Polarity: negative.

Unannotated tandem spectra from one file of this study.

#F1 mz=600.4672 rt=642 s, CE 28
66.9446,23
80.9642,999
82.9599,18
96.9592,40
518.4950,74
519.4959,23
600.4673,476

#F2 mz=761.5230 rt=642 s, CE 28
59.0121,327
59.0154,56
71.0119,247
89.0223,528
101.0222,245
113.0235,142
119.0341,173
225.2221,57
280.2646,60
478.2631,255
479.2657,84
480.2769,61
534.4896,135
535.4946,58
714.5530,999
715.5561,414
716.5597,117
761.5231,244

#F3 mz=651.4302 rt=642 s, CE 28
79.9563,26
80.9643,16
96.9591,53
355.2635,21
367.1581,186
368.1617,35
579.4412,30
649.4397,19
651.4267,999

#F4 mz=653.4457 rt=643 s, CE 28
96.9592,161
367.1589,35
369.1743,128
370.1775,29
651.4319,114
653.4457,999

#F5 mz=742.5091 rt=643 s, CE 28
59.0129,105
71.0129,88
89.0234,185
101.0235,102
113.0235,61
119.0341,73
462.2686,453
464.2838,331
465.2855,80
536.5084,41
698.5583,444
742.5090,999

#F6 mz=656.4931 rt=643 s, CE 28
72.9457,24
364.2530,67
390.2685,999
391.2719,194
392.2677,39
656.4935,461

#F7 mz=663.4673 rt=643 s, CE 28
96.9591,343
379.1947,177
380.1984,42
381.2103,36
663.4667,999

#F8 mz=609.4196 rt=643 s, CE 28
79.9563,43
96.9591,302
353.1792,93
609.4193,999

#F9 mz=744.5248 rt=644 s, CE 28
464.2839,466
465.2872,120
466.2856,22
744.5249,999

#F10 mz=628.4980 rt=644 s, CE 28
69.8310,21
69.8354,43
80.9641,20
97.3390,21
364.2529,290
628.4982,999

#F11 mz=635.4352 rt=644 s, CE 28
96.9592,301
353.1792,135
354.1825,23
381.2108,23
633.4966,54
635.4354,999

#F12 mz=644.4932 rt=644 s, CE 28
96.9591,381
364.2530,15
378.2692,21
644.4933,999

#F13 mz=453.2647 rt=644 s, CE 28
207.0294,155
387.2763,20
407.2820,34
451.2488,31
453.2647,999

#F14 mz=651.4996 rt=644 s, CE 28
96.9591,190
355.2637,302
367.1582,999
368.1612,173
579.4421,442
580.4483,153
633.4906,193

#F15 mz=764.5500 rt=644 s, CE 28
84.9475,25
84.9534,36
96.9591,96
364.2522,23
381.3372,84
382.3402,28
480.2792,181
481.2833,62
762.5375,135
764.5508,999

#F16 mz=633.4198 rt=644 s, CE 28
96.9591,106
364.2529,788
365.2559,999
366.2518,401
367.2530,64
631.4808,572

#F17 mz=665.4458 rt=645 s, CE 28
73.9363,22
73.9410,37
96.9592,159
379.1948,44
663.4664,228
665.4467,999

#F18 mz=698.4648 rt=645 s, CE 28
89.0234,105
347.2258,79
364.2528,999
365.2553,178
412.2144,125
630.4778,479
631.4802,179
652.4609,254
653.4619,93

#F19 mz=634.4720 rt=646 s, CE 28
96.9591,579
364.2530,338
365.2558,575
366.2517,999
367.2534,280
632.4819,913
634.4786,628

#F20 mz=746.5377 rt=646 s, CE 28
82.9519,42
464.2842,441
465.2876,129
746.5406,999

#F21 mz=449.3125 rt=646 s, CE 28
403.3070,999
404.3095,328
405.3735,870

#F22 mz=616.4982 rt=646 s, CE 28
80.9644,63
96.9592,999
364.2519,52

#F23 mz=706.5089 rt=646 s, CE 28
464.2841,454
465.2871,123
706.5089,999

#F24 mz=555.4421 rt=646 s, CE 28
61.9415,65
271.2281,64
299.2589,74
493.4426,97
495.4564,97
537.4309,121
539.4464,151
553.4965,54
555.4419,999

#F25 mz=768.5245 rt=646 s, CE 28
96.9592,24
350.2365,17
364.2529,64
462.2699,30
464.2839,705
465.2870,176
466.2860,32
766.5496,18
768.5249,999

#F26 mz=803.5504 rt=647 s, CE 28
96.9592,37
364.2527,108
365.2557,35
519.2783,94
520.2806,23
521.2906,37
801.5690,56
803.5514,999

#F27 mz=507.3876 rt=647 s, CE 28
56.3748,21
56.3779,46
56.4895,14
507.3877,999

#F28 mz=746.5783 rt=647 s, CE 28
59.0129,402
71.0129,339
89.0234,600
101.0234,301
113.0235,150
119.0340,256
179.0552,94
364.2531,161
462.2680,219
463.2729,190
464.2831,369
465.2872,197
478.2635,125
699.5618,144
700.5731,999
701.5770,404
744.5245,465

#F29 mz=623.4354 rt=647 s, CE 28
96.9591,139
353.1793,137
354.1823,22
621.4115,16
623.4355,999

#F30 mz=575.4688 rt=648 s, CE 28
96.9591,158
241.2173,77
277.2177,106
279.2327,93
281.2473,73
295.2270,87
297.2434,288
557.4589,73
575.4675,999

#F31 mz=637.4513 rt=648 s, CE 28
70.9417,16
96.9591,55
353.1794,143
354.1831,24
637.4511,999

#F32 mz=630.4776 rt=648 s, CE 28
70.0551,25
350.2362,23
364.2528,999
365.2559,183
366.2525,32
630.4777,500

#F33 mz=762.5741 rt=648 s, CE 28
59.0129,417
61.9874,103
71.0129,275
89.0234,605
96.9591,586
101.0234,285
113.0234,160
119.0340,215
225.2217,91
478.2636,510
479.2776,309
480.2805,127
536.5045,126
716.5683,999
717.5706,472

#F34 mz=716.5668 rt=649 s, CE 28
59.0129,479
71.0129,351
85.0285,45
89.0234,706
101.0235,379
113.0235,171
119.0341,217
179.0555,75
225.2222,86
282.2803,72
364.2523,84
462.2681,40
536.5043,148
537.5080,41
554.5167,62
716.5696,999

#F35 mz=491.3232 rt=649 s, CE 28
150.9882,999
175.0243,368
387.2754,782
403.2703,943
427.3069,857

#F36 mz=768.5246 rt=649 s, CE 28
464.2839,623
465.2871,167
466.2831,24
768.5248,999

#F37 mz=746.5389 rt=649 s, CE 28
82.9463,23
82.9519,43
462.2684,274
463.2715,68
464.2798,25
700.5731,39
744.5286,22
746.5402,999

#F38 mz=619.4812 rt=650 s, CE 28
61.9875,55
96.9591,999
98.9551,37
350.2365,68
351.2397,66
352.2363,46
364.2521,64
365.2566,60
366.2511,42
617.4630,95
619.4800,958

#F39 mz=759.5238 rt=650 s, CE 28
61.9874,48
89.0233,61
96.9591,281
350.2373,73
364.2527,379
365.2567,67
477.2679,138
478.2668,108
479.2785,49
712.5746,39
757.5079,59
759.5247,999

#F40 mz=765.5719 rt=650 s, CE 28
84.9537,16
85.0607,17
85.0666,37
96.9591,135
364.2527,36
381.3381,19
465.3043,130
466.3066,32
479.2796,22
480.2801,126
481.2878,53
482.2947,16
509.2566,24
763.5532,109
765.5761,999

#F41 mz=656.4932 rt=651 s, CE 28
72.9458,23
364.2528,999
365.2558,178
366.2517,29
378.2686,22
392.2841,226
656.4935,464

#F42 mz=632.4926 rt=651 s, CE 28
96.9591,415
364.2529,339
365.2560,127
366.2515,38
630.4779,196
632.4926,999

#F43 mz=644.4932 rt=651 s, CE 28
80.9642,40
350.2374,50
351.2403,32
364.2528,611
365.2559,102
378.2685,999
379.2717,207
380.2671,31
392.2839,34
644.4932,767

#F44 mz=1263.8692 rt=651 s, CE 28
96.9572,11
391.2859,8
497.2942,21
498.2980,6
735.5322,7
871.5768,73
872.5801,33
1261.8595,10
1263.8695,999

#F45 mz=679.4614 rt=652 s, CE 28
96.9591,473
395.1899,140
396.1924,32
397.2058,32
679.4617,999

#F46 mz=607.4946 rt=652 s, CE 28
79.9564,24
171.1018,44
277.2174,74
279.2331,58
295.2277,41
297.2433,87
315.2535,70
513.4686,33
557.4572,74
558.4631,28
575.4683,255
576.4713,101
577.4824,29
605.4860,63
607.4948,999

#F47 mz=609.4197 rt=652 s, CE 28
96.9591,223
279.2328,246
297.2435,166
315.2536,141
353.1785,85
559.4715,54
575.4696,104
576.4724,49
577.4838,274
578.4865,94
607.4950,279
609.4194,999

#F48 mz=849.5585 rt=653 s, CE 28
71.0129,139
85.0285,102
87.0078,103
97.0285,92
101.0234,108
125.0235,510
143.0341,624
161.0448,542
241.2169,508
255.2327,999
256.2360,125
305.0880,246
323.0981,267
547.3130,146
561.3282,915
562.3315,256
803.5538,198
804.5565,102

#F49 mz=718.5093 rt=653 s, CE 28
96.9591,22
364.2525,101
462.2689,55
464.2838,326
465.2868,79
718.5081,999

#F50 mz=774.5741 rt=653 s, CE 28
59.0130,369
71.0129,288
89.0235,597
101.0235,293
113.0234,150
119.0341,157
548.5045,152
728.5688,999
729.5719,495
730.5790,198

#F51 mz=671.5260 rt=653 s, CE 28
139.1120,203
297.2430,56
373.2748,63
602.4824,28
671.5263,999

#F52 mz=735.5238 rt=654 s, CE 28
96.9591,296
364.2529,134
479.2838,207
480.2873,54
664.4398,63
733.5126,21
735.5239,999

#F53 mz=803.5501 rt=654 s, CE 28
96.9591,49
255.2326,21
364.2527,112
365.2562,40
366.2534,15
519.2785,78
520.2823,24
561.3294,15
801.5549,47
803.5510,999

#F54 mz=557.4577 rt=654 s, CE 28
61.9415,45
495.4562,60
539.4466,93
540.4495,35
541.4625,46
555.4414,57
557.4575,999

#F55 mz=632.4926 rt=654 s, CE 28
96.9591,359
364.2528,160
365.2562,67
366.2521,19
630.4783,62
632.4930,999

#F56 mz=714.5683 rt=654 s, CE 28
74.0238,768
299.2592,205
364.2523,46
378.2690,35
414.3018,200
415.3048,46
714.5697,999

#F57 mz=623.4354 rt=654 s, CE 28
96.9591,260
353.1791,118
354.1837,23
623.4353,999

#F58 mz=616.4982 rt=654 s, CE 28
80.9642,19
96.9591,59
347.2262,10
350.2375,17
361.2424,11
364.2523,25
614.4793,9
616.4989,999

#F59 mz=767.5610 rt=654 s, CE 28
96.9571,89
364.2528,999
365.2556,186
366.2501,28
481.2842,32
765.5704,250
767.5641,696

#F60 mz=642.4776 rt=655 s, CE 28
79.9557,12
80.9641,12
350.2369,56
351.2407,11
364.2529,402
376.2531,51
377.2576,11
378.2684,999
392.2841,37
642.4775,153
